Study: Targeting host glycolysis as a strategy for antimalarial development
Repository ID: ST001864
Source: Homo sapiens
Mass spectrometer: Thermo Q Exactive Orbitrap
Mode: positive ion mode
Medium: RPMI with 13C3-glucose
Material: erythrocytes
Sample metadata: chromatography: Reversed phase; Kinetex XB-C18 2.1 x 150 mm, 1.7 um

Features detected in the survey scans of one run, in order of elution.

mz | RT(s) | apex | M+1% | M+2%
221.973 | 112 | 1.7e5 | - | -
148.040 | 112 | 7.7e4 | - | -
215.126 | 112 | 6.6e4 | - | -
220.954 | 113 | 1.7e5 | - | -
797.213 | 113 | 1.4e5 | - | -
204.000 | 114 | 1.9e5 | - | -
118.006 | 114 | 6.8e4 | - | -
237.960 | 114 | 5.6e4 | - | -
156.102 | 114 | 5.6e4 | - | -
226.947 | 115 | 1.2e5 | - | -
152.128 | 115 | 5.9e4 | - | -
170.956 | 116 | 1.2e5 | - | -
349.055 | 116 | 6.7e4 | - | -
221.154 | 116 | 6.0e4 | - | -
211.944 | 116 | 5.3e4 | - | -
196.957 | 116 | 1.3e5 | - | -
186.928 | 116 | 1.1e5 | - | -
79.053 | 117 | 1.6e5 | - | -
103.000 | 117 | 1.0e5 | - | -
178.090 | 117 | 5.4e4 | - | -
221.949 | 118 | 1.1e5 | - | -
314.085 | 118 | 1.2e5 | - | -
841.222 | 118 | 1.0e5 | - | -
152.945 | 118 | 9.1e4 | - | -
183.138 | 118 | 5.9e4 | - | -
223.169 | 119 | 5.9e4 | - | -
172.953 | 119 | 5.9e4 | - | -
170.918 | 119 | 1.0e5 | - | -
165.091 | 119 | 5.9e4 | - | -
77.071 | 120 | 1.4e5 | - | -
291.929 | 120 | 6.2e4 | - | -
213.915 | 121 | 1.7e5 | - | -
236.975 | 121 | 1.7e5 | - | -
245.968 | 121 | 1.4e5 | - | -
297.083 | 121 | 1.1e5 | - | -
183.081 | 121 | 1.1e5 | - | -
187.108 | 121 | 1.0e5 | - | -
193.954 | 121 | 1.7e5 | - | -
168.940 | 121 | 1.3e5 | - | -
79.502 | 121 | 1.2e5 | - | -
147.077 | 121 | 9.5e4 | - | -
103.040 | 121 | 6.1e4 | - | -
213.960 | 122 | 1.5e5 | - | -
153.066 | 122 | 7.8e4 | - | -
664.115 | 123 | 1.5e5 | - | -
108.001 | 123 | 1.3e5 | - | -
144.081 | 123 | 9.9e4 | - | -
110.021 | 123 | 9.7e4 | - | -
98.072 | 123 | 1.7e5 | - | -
721.911 | 123 | 1.3e5 | - | -
227.201 | 123 | 4.8e4 | - | -
83.022 | 124 | 1.3e5 | - | -
135.044 | 124 | 9.7e4 | - | -
215.126 | 124 | 9.5e4 | - | -
237.960 | 124 | 9.1e4 | - | -
246.931 | 124 | 5.1e4 | - | -
208.981 | 124 | 1.2e5 | - | -
198.957 | 124 | 1.0e5 | - | -
119.090 | 124 | 1.0e5 | - | -
150.063 | 124 | 9.0e4 | - | -
393.286 | 125 | 1.4e5 | - | -
152.032 | 125 | 1.1e5 | - | -
363.253 | 125 | 8.5e4 | - | -
205.097 | 126 | 2.1e5 | - | -
197.945 | 126 | 1.1e5 | - | -
122.060 | 126 | 2.1e5 | - | -
169.159 | 126 | 8.4e4 | - | -
118.006 | 127 | 1.5e5 | - | -
223.169 | 127 | 9.4e4 | - | -
79.055 | 127 | 8.7e4 | - | -
221.949 | 127 | 7.7e4 | - | -
122.060 | 128 | 1.8e5 | - | -
78.014 | 128 | 1.4e5 | - | -
79.047 | 128 | 1.4e5 | - | -
102.128 | 128 | 9.6e4 | - | -
261.110 | 128 | 9.2e4 | - | -
99.532 | 130 | 8.9e4 | - | -
78.985 | 130 | 8.2e4 | - | -
79.041 | 130 | 1.7e5 | - | -
131.054 | 130 | 1.6e5 | - | -
154.967 | 130 | 8.9e4 | - | -
209.965 | 130 | 8.8e4 | - | -
101.108 | 130 | 8.0e4 | - | -
152.115 | 130 | 7.8e4 | - | -
143.070 | 130 | 7.4e4 | - | -
129.054 | 131 | 8.8e4 | - | -
143.927 | 131 | 8.0e4 | - | -
207.159 | 131 | 8.0e4 | - | -
129.070 | 131 | 6.1e4 | - | -
122.060 | 131 | 2.1e5 | - | -
133.105 | 131 | 9.0e4 | - | -
126.103 | 131 | 7.3e4 | - | -
314.085 | 131 | 7.3e4 | - | -
101.097 | 132 | 7.8e4 | - | -
215.126 | 132 | 7.0e4 | - | -
111.092 | 133 | 7.1e4 | - | -
155.975 | 134 | 9.0e4 | - | -
112.121 | 134 | 8.1e4 | - | -
140.082 | 135 | 1.0e5 | - | -
236.939 | 135 | 6.5e4 | - | -
79.041 | 135 | 2.0e5 | - | -
174.954 | 135 | 8.2e4 | - | -
191.956 | 135 | 6.2e4 | - | -
79.041 | 136 | 1.5e5 | - | -
133.927 | 136 | 1.0e5 | - | -
164.071 | 136 | 7.9e4 | - | -
154.086 | 137 | 8.4e4 | - | -
245.079 | 137 | 5.6e4 | - | -
146.118 | 137 | 8.0e4 | - | -
108.045 | 137 | 7.0e4 | - | -
184.961 | 138 | 1.0e5 | - | -
261.110 | 138 | 7.7e4 | - | -
161.060 | 138 | 7.4e4 | - | -
419.316 | 138 | 7.0e4 | - | -
120.528 | 138 | 1.1e5 | - | -
327.008 | 139 | 8.9e4 | - | -
248.148 | 139 | 8.9e4 | - | -
117.070 | 139 | 8.2e4 | - | -
124.076 | 139 | 7.4e4 | - | -
76.999 | 139 | 7.2e4 | - | -
153.956 | 140 | 2.9e5 | - | -
266.233 | 140 | 1.4e5 | - | -
117.935 | 140 | 1.3e5 | - | -
308.082 | 140 | 1.1e5 | - | -
198.957 | 140 | 8.7e4 | - | -
363.253 | 140 | 8.5e4 | - | -
211.206 | 140 | 8.2e4 | - | -
137.071 | 140 | 7.5e4 | - | -
149.117 | 140 | 7.3e4 | - | -
171.077 | 140 | 7.4e4 | - | -
191.180 | 140 | 6.6e4 | - | -
112.967 | 141 | 9.9e4 | - | -
169.159 | 141 | 7.9e4 | - | -
126.972 | 142 | 8.6e4 | - | -
187.148 | 142 | 6.8e4 | - | -
98.014 | 142 | 8.0e4 | - | -
117.006 | 142 | 7.4e4 | - | -
143.071 | 142 | 5.8e4 | - | -
160.097 | 144 | 7.7e4 | - | -
108.081 | 144 | 7.3e4 | - | -
138.066 | 144 | 7.6e4 | - | -
157.170 | 144 | 6.5e4 | - | -
111.092 | 145 | 7.6e4 | - | -
101.108 | 145 | 7.4e4 | - | -
287.162 | 145 | 5.8e4 | - | -
118.968 | 146 | 1.5e5 | - | -
297.083 | 146 | 1.0e5 | - | -
168.077 | 146 | 8.5e4 | - | -
419.316 | 146 | 6.9e4 | - | -
149.045 | 146 | 8.3e4 | - | -
165.128 | 146 | 6.5e4 | - | -
164.079 | 147 | 7.4e4 | - | -
166.070 | 147 | 7.3e4 | - | -
255.232 | 147 | 6.7e4 | - | -
128.971 | 148 | 1.1e5 | - | -
163.060 | 148 | 7.4e4 | - | -
139.087 | 148 | 7.0e4 | - | -
79.502 | 148 | 6.3e4 | - | -
163.148 | 149 | 7.8e4 | - | -
158.986 | 149 | 6.9e4 | - | -
99.092 | 149 | 6.4e4 | - | -
79.041 | 149 | 1.3e5 | - | -
101.509 | 149 | 7.1e4 | - | -
211.206 | 149 | 6.7e4 | - | -
100.015 | 150 | 2.3e5 | - | -
131.049 | 151 | 9.1e4 | - | -
145.069 | 151 | 7.0e4 | - | -
100.113 | 151 | 6.3e4 | - | -
120.056 | 151 | 5.6e4 | - | -
98.962 | 152 | 1.6e5 | - | -
179.972 | 152 | 8.5e4 | - | -
79.055 | 152 | 7.6e4 | - | -
144.957 | 152 | 7.5e4 | - | -
187.960 | 152 | 7.2e4 | - | -
140.996 | 153 | 1.7e5 | - | -
129.054 | 153 | 6.6e4 | - | -
167.082 | 154 | 5.6e4 | - | -
112.019 | 155 | 2.3e5 | - | -
159.962 | 155 | 1.1e5 | - | -
112.956 | 155 | 7.1e4 | - | -
158.986 | 155 | 7.0e4 | - | -
129.952 | 155 | 6.4e4 | - | -
246.978 | 155 | 6.1e4 | - | -
154.942 | 155 | 2.6e5 | - | -
90.948 | 155 | 1.8e5 | - | -
163.965 | 155 | 1.7e5 | - | -
110.021 | 155 | 1.6e5 | - | -
187.917 | 155 | 1.3e5 | - | -
140.962 | 155 | 1.2e5 | - | -
204.967 | 155 | 1.1e5 | - | -
234.957 | 155 | 9.6e4 | - | -
146.982 | 155 | 9.1e4 | - | -
227.983 | 155 | 8.7e4 | - | -
217.957 | 155 | 8.5e4 | - | -
303.884 | 155 | 8.5e4 | - | -
136.931 | 155 | 8.1e4 | - | -
120.981 | 155 | 7.3e4 | - | -
185.901 | 155 | 7.2e4 | - | -
142.967 | 155 | 7.1e4 | - | -
115.040 | 155 | 6.5e4 | - | -
